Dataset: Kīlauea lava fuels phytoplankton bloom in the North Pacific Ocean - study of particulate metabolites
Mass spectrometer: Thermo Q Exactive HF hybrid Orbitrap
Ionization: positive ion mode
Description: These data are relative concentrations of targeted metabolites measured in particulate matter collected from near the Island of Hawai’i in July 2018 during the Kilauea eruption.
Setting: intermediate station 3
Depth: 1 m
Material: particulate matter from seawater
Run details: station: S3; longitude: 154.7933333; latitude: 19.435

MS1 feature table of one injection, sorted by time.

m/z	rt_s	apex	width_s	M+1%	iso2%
111.5377	294	4.6e4	7	-	-
95.5460	295	3.8e4	3	-	-
171.1016	295	3.9e4	5	-	-
134.0902	295	2.9e5	1	-	-
548.2722	295	1.2e5	3	33	-
212.1646	296	1.3e5	3	-	-
183.1112	296	6.5e4	2	-	-
214.1152	296	4.2e4	13	-	-
151.0966	296	7.8e4	292	-	-
99.0138	296	4.1e4	2	-	-
94.5461	296	1.6e5	6	-	-
157.0860	296	4.5e4	6	-	-
172.0713	297	1.4e5	3	-	-
151.5579	297	1.2e5	3	-	-
216.0965	297	1.1e5	30	-	-
333.1188	297	9.0e4	3	-	-
592.3179	297	5.9e4	2	-	-
152.0711	297	5.1e4	4	-	-
358.0430	297	4.4e4	3	-	-
163.5792	297	1.2e5	3	-	-
122.0890	297	1.2e5	4	-	-
277.0559	297	6.9e4	3	-	-
198.1287	297	6.6e4	4	-	-
266.0613	297	6.1e4	4	-	-
285.1247	297	5.2e4	3	-	-
203.0840	297	4.4e4	3	-	-
380.0048	297	4.3e4	4	-	-
191.9781	297	3.8e4	20	-	-
151.0547	298	8.4e5	4	13	-
171.5680	298	8.3e5	4	14	-
306.0811	298	5.2e5	4	11	-
265.0546	298	4.0e5	4	9	-
301.1022	298	2.4e5	4	-	-
296.0524	298	2.0e5	4	15	29
160.0600	298	1.6e5	4	-	-
342.1288	298	1.2e5	3	-	-
317.0747	298	1.1e5	3	-	-
440.1707	298	8.6e4	3	-	-
292.0922	298	8.5e4	4	-	-
307.0839	298	6.6e4	4	-	-
390.0336	298	6.0e4	3	-	-
280.0747	298	6.0e4	4	-	-
283.0651	298	4.3e4	4	-	-
318.0344	298	4.1e4	3	-	-
310.1028	298	4.1e4	3	-	-
137.1123	298	4.0e4	2	-	-
399.1438	298	3.5e4	2	-	-
151.0915	298	2.1e5	4	14	-
132.0778	298	6.8e4	4	-	-
237.0827	298	5.6e4	4	-	-
290.1036	298	4.9e4	3	-	-
159.0409	298	4.6e4	4	-	-
281.0269	298	4.2e4	3	-	-
180.0959	298	7.9e5	4	-	-
328.0631	298	5.1e4	4	-	-
226.1599	298	5.0e4	3	-	-
143.0660	298	4.7e4	3	-	-
111.5221	298	4.7e4	5	-	-
300.0959	298	3.8e4	4	-	-
171.0649	298	7.8e4	3	-	-
150.5516	298	7.1e4	3	-	-
179.0895	298	4.2e4	4	-	-
99.0140	298	3.8e4	4	-	-
305.0749	298	3.6e4	3	-	-
111.0206	299	5.5e5	8	-	-
222.5939	299	5.7e4	6	-	-
159.0063	299	5.1e4	223	-	-
94.5462	300	1.5e5	3	-	-
608.3857	300	2.2e5	3	32	-
156.9907	300	2.3e5	2	-	-
313.1548	300	5.8e4	2	-	-
243.2182	301	1.5e5	3	-	-
99.0142	301	5.8e4	7	-	-
111.5380	301	4.9e4	9	-	-
550.3259	301	9.5e4	2	-	-
160.0305	301	9.2e4	91	-	-
157.0857	301	4.4e4	3	-	-
171.1015	301	4.0e4	2	-	-
94.5462	302	1.7e5	6	-	-
173.9595	302	3.8e4	31	-	-
188.5635	303	1.8e5	4	-	-
368.1607	303	3.7e4	2	-	-
111.5219	303	5.0e4	4	-	-
156.9907	304	2.3e5	4	-	-
102.0412	304	6.2e4	13	-	-
102.0275	304	4.5e4	8	-	-
171.1014	304	3.7e4	3	-	-
188.5635	304	2.2e5	8	-	-
169.9774	305	5.9e5	600	4	-
622.3652	305	6.0e4	2	-	-
157.0860	305	4.5e4	5	-	-
267.9176	305	4.4e4	48	-	-
156.9907	306	2.0e5	2	-	-
111.0206	306	5.1e5	4	-	-
94.5461	307	1.7e5	9	-	-
95.0497	307	8.3e5	3	-	-
156.9907	307	2.0e5	1	-	-
111.5221	307	4.7e4	2	-	-
245.1385	308	1.4e5	3	15	-
280.1756	308	5.4e4	3	-	-
